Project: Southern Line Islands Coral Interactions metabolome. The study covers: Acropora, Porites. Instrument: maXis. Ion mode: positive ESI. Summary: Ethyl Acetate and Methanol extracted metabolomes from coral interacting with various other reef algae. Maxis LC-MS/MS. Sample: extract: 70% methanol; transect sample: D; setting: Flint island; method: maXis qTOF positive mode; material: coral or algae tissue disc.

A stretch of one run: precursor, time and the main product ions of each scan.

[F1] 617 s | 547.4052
259.026/26.6
411.203/24.7
435.269/51.7
544.309/25.1
544.470/25.8
545.119/27.3
545.311/42.8
545.363/28.1
545.453/59.4
547.397/100.0

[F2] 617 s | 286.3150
150.100/100.0
156.171/41.9
174.059/44.8
184.115/41.9
186.975/41.9
198.128/57.1
201.084/54.3
215.090/43.8
268.170/40.9
284.333/41.9

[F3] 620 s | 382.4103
98.099/13.0
98.994/16.7
103.958/11.7
123.079/12.2
147.118/11.5
158.156/100.0
159.155/20.4
284.160/11.7
379.057/12.0
382.408/58.8

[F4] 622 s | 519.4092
234.094/18.8
263.167/26.4
270.321/21.8
293.140/26.4
489.326/23.4
516.469/19.5
517.321/27.2
517.358/24.5
517.441/37.5
519.404/100.0

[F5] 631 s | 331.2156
121.966/42.5
135.080/37.2
154.125/56.4
177.086/38.3
207.866/36.1
217.155/59.6
261.073/40.4
273.166/41.5
288.010/34.0
329.198/100.0

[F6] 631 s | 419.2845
123.043/48.2
146.988/51.8
250.196/50.9
276.085/40.2
283.093/40.2
293.132/43.8
331.235/40.2
405.222/39.3
417.252/62.5
417.295/100.0

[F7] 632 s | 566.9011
226.953/100.0
266.136/15.1
294.936/29.1
361.032/16.6
362.930/34.5
563.384/16.6
563.429/16.1
564.380/23.6
564.427/20.3
564.568/16.4

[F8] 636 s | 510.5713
254.282/69.5
258.286/28.5
282.314/49.5
287.306/27.0
492.554/40.5
507.327/87.5
507.562/27.0
508.329/71.0
508.545/34.0
508.562/100.0

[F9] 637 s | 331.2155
119.082/81.4
136.135/60.5
191.063/48.8
206.159/62.8
242.022/55.8
262.141/48.8
278.703/100.0
286.179/48.8
317.879/83.7
329.188/86.1

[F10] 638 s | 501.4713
158.965/100.0
226.952/54.8
235.132/23.9
247.130/35.7
284.065/24.3
485.387/27.8
498.576/35.7
499.386/27.0
499.414/41.3
499.448/57.8

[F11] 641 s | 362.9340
104.059/14.9
123.045/13.4
158.838/13.4
158.964/46.0
226.951/20.0
275.229/13.4
317.180/15.1
361.170/32.9
361.237/35.1
361.268/100.0

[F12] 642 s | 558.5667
135.001/49.1
167.034/55.7
216.926/67.1
226.948/39.5
337.164/44.3
449.286/100.0
471.412/37.7
475.352/35.3
555.481/56.3
556.477/66.5

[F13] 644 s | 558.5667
123.081/22.0
193.099/21.1
216.922/30.4
249.141/33.5
411.244/21.1
554.887/20.7
555.472/33.9
555.562/22.9
556.349/29.5
558.561/100.0

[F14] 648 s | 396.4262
97.102/12.1
126.123/10.1
172.171/73.1
173.174/17.9
177.102/11.9
177.166/11.4
200.960/10.8
201.217/10.1
307.181/17.0
396.421/100.0

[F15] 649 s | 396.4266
98.099/4.9
133.071/5.0
158.154/16.3
172.170/100.0
173.175/7.0
185.115/5.5
186.188/8.3
265.118/5.3
296.332/5.8
394.368/5.3

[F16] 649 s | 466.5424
112.033/58.8
151.116/56.5
165.102/61.2
193.124/50.6
294.136/51.8
399.303/53.0
407.176/51.8
463.256/67.1
463.302/100.0
464.311/75.3

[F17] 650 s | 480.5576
160.090/72.4
223.099/57.9
238.251/54.0
245.229/67.1
254.291/65.8
289.184/50.0
364.893/63.2
475.960/50.0
477.327/81.6
478.303/100.0

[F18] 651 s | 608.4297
117.088/11.9
225.081/12.1
226.079/13.5
249.806/16.4
376.364/11.9
401.373/14.0
485.472/12.1
605.336/14.5
606.213/13.7
608.422/100.0

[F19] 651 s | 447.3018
139.076/69.8
237.076/100.0
315.245/77.3
319.194/77.3
335.192/81.1
372.282/71.7
373.318/86.8
444.328/75.5
445.289/79.2
445.333/79.2

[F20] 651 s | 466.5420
89.917/73.7
139.121/78.9
159.119/93.0
183.062/77.2
220.098/80.7
320.226/75.5
349.189/73.7
366.213/100.0
463.284/70.2
464.205/80.7

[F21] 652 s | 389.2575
113.059/69.3
151.071/50.0
166.088/51.6
179.102/64.5
202.061/50.0
243.120/62.9
277.171/67.7
317.188/62.9
319.194/53.2
387.234/100.0

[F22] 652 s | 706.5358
135.119/33.6
196.069/29.8
257.065/29.8
289.129/31.0
419.342/32.9
573.363/30.4
594.402/100.0
703.591/49.4
703.633/38.6
704.492/30.4

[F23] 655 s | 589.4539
151.147/31.1
195.067/28.8
265.178/99.0
283.188/40.1
323.164/26.4
435.226/26.4
477.318/29.7
529.426/36.8
587.394/35.4
587.493/100.0

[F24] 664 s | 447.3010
123.042/56.2
169.157/45.7
193.100/52.4
273.186/48.6
277.133/50.5
311.121/52.4
389.261/49.5
445.276/71.4
445.325/49.5
445.365/100.0

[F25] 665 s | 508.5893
193.088/33.5
242.292/24.5
251.123/24.5
283.315/24.9
492.555/30.3
505.335/85.6
505.426/32.7
506.334/100.0
506.392/31.9
506.570/34.2

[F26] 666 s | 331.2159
123.048/100.0
149.063/89.6
155.078/70.8
175.079/83.4
240.270/68.7
241.169/77.1
259.156/72.9
274.154/75.0
279.911/91.7
302.167/89.6

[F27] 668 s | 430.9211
90.976/24.6
123.088/27.3
158.964/100.0
226.953/65.2
233.191/27.8
283.037/28.3
315.164/44.9
361.192/28.3
429.235/26.7
429.317/34.2

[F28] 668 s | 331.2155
107.963/71.9
122.096/71.9
167.052/79.0
182.100/100.0
193.082/71.9
231.138/79.0
273.160/70.2
303.185/70.2
315.189/98.3
321.042/66.6

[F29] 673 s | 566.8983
158.963/47.0
217.047/8.3
226.952/100.0
226.983/9.3
227.951/8.8
254.285/9.5
467.286/7.6
507.320/9.1
563.377/7.3
565.370/12.0

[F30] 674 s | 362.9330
158.964/100.0
207.098/16.7
221.121/16.7
226.951/65.6
303.154/19.4
345.202/21.8
361.029/16.3
361.174/23.8
361.226/72.1
361.271/61.2

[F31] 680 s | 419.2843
199.005/56.7
228.908/56.7
290.293/61.9
291.159/86.6
329.743/58.8
347.263/62.9
402.317/50.5
417.247/59.8
417.291/57.7
417.433/100.0

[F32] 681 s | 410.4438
98.864/19.0
123.123/18.6
137.052/16.1
158.156/100.0
159.157/20.4
186.185/32.5
187.196/19.0
209.111/17.5
239.119/17.2
410.438/73.3

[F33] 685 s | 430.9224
90.979/57.0
101.018/60.0
111.119/56.0
158.963/100.0
178.097/47.0
226.975/50.0
293.168/79.0
331.189/45.0
372.306/46.0
429.312/87.0

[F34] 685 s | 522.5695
268.303/38.9
270.320/21.4
282.319/34.5
410.439/23.8
457.315/20.1
506.561/21.7
507.566/19.8
520.401/28.5
520.581/92.2
522.563/100.0

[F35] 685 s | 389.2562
99.042/9.5
123.079/10.2
243.130/11.1
277.125/9.8
303.220/10.6
331.185/14.4
374.271/11.3
387.216/17.1
387.247/14.6
389.253/100.0

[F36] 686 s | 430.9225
76.989/21.1
158.964/100.0
162.994/18.0
205.160/18.8
226.951/19.5
233.106/21.4
243.039/18.8
369.196/20.7
429.260/28.6
429.302/25.9

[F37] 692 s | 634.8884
158.963/14.7
221.115/12.0
226.952/100.0
331.040/14.7
362.925/85.4
430.916/34.7
433.039/13.3
563.375/13.1
598.408/15.7
631.559/16.0

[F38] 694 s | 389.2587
121.036/80.4
168.108/80.4
173.065/82.6
219.134/80.4
269.224/93.5
273.292/100.0
321.132/80.4
332.160/86.9
332.186/89.1
360.194/86.9

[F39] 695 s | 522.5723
123.116/38.3
153.051/39.7
221.160/34.0
226.259/34.0
268.314/35.4
282.322/69.5
283.321/58.8
307.234/34.8
335.187/36.9
520.583/100.0

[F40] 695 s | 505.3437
149.144/35.3
270.318/37.5
293.146/28.8
297.135/28.3
457.288/29.3
503.281/100.0
503.321/60.9
503.396/33.1
503.403/40.2
503.451/54.3

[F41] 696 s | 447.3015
107.974/47.7
116.996/39.2
123.042/43.9
125.114/44.6
249.109/44.6
330.918/40.8
399.238/49.2
445.231/42.3
445.280/100.0
445.327/46.2

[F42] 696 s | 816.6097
115.090/14.9
153.139/39.1
511.004/15.7
685.434/39.1
686.445/30.0
704.466/18.1
705.560/16.3
706.521/20.7
813.661/14.9
816.604/100.0

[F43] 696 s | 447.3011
124.050/9.3
181.012/9.5
291.236/8.7
353.319/10.1
389.296/8.9
397.199/11.8
444.267/10.6
445.276/23.8
445.362/25.1
447.295/100.0

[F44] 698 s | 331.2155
95.085/87.7
109.103/100.0
151.097/70.2
188.115/94.8
190.055/70.2
200.115/71.9
209.920/80.7
273.111/100.0
277.145/98.3
329.193/71.9

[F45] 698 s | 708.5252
158.972/44.7
232.899/38.2
313.168/39.0
409.763/41.5
454.519/45.5
607.399/47.1
663.449/89.5
704.511/81.3
705.516/100.0
706.524/64.2

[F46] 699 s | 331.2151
91.056/86.3
123.092/100.0
135.119/68.6
137.095/74.5
203.138/88.3
240.177/76.5
263.109/74.5
274.171/74.5
287.156/84.3
329.180/72.5

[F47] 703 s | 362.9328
158.966/100.0
211.100/23.1
226.952/38.2
235.117/22.6
293.177/24.5
299.223/30.7
305.139/21.7
361.180/28.3
361.233/82.6
361.274/98.6

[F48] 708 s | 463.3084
173.026/16.9
277.175/16.9
331.174/16.9
347.188/26.4
389.254/22.0
460.316/28.5
461.208/22.0
461.291/27.5
461.321/39.3
463.307/100.0

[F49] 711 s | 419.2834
174.051/17.9
216.921/26.1
251.133/21.6
279.199/20.2
317.241/29.5
359.177/24.3
417.242/35.8
417.271/26.5
417.307/42.9
419.277/100.0

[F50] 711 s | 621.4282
205.046/25.0
226.951/100.0
305.133/26.6
359.231/31.3
363.275/33.3
510.440/26.0
618.393/26.6
619.362/49.5
619.397/29.2
619.433/55.7

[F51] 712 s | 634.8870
158.964/27.5
177.985/8.7
226.952/100.0
294.937/8.8
311.297/16.5
362.927/10.0
567.375/8.4
631.482/17.1
631.576/7.5
632.503/17.4

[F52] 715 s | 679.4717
221.083/59.7
225.041/47.6
226.954/52.4
242.928/56.4
429.089/72.6
495.263/66.1
551.341/79.0
607.398/50.0
663.467/62.1
677.456/100.0

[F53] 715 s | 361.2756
82.872/32.3
90.980/24.8
158.964/100.0
178.985/30.4
180.993/24.8
218.095/24.8
249.115/26.1
255.157/26.1
257.231/25.5
359.260/26.7

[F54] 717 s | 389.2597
108.083/70.7
178.147/69.2
179.992/81.5
181.089/78.5
207.105/75.4
251.091/87.7
259.124/75.4
261.115/84.6
343.218/76.9
387.224/100.0

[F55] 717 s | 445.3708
242.936/52.0
281.254/54.9
298.167/53.9
303.157/54.9
357.241/52.0
387.229/57.9
399.245/100.0
424.152/57.9
443.236/62.8
443.333/55.9

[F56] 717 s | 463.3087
113.095/44.6
123.941/40.5
205.083/40.5
217.079/40.5
226.956/39.7
277.132/37.2
288.304/38.9
303.230/38.0
362.254/37.2
461.286/100.0

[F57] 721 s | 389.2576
95.096/36.4
108.054/40.3
135.068/37.2
188.981/34.1
214.080/41.9
289.183/37.2
313.212/36.4
331.129/35.7
387.232/100.0
387.401/37.2

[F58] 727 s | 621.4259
123.043/22.8
151.072/19.0
189.178/20.5
216.923/20.9
226.950/38.1
294.167/21.3
619.245/26.9
619.393/23.1
619.428/23.9
621.419/100.0

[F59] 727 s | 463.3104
193.085/100.0
205.120/57.5
261.066/65.5
269.165/54.0
276.204/60.9
373.205/62.1
375.279/79.3
461.263/72.4
461.276/82.7
461.292/91.9

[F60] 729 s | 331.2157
91.051/74.1
125.025/72.2
131.072/87.0
139.109/79.6
151.150/74.1
179.113/74.1
193.079/75.9
223.094/100.0
275.117/87.0
329.202/94.4
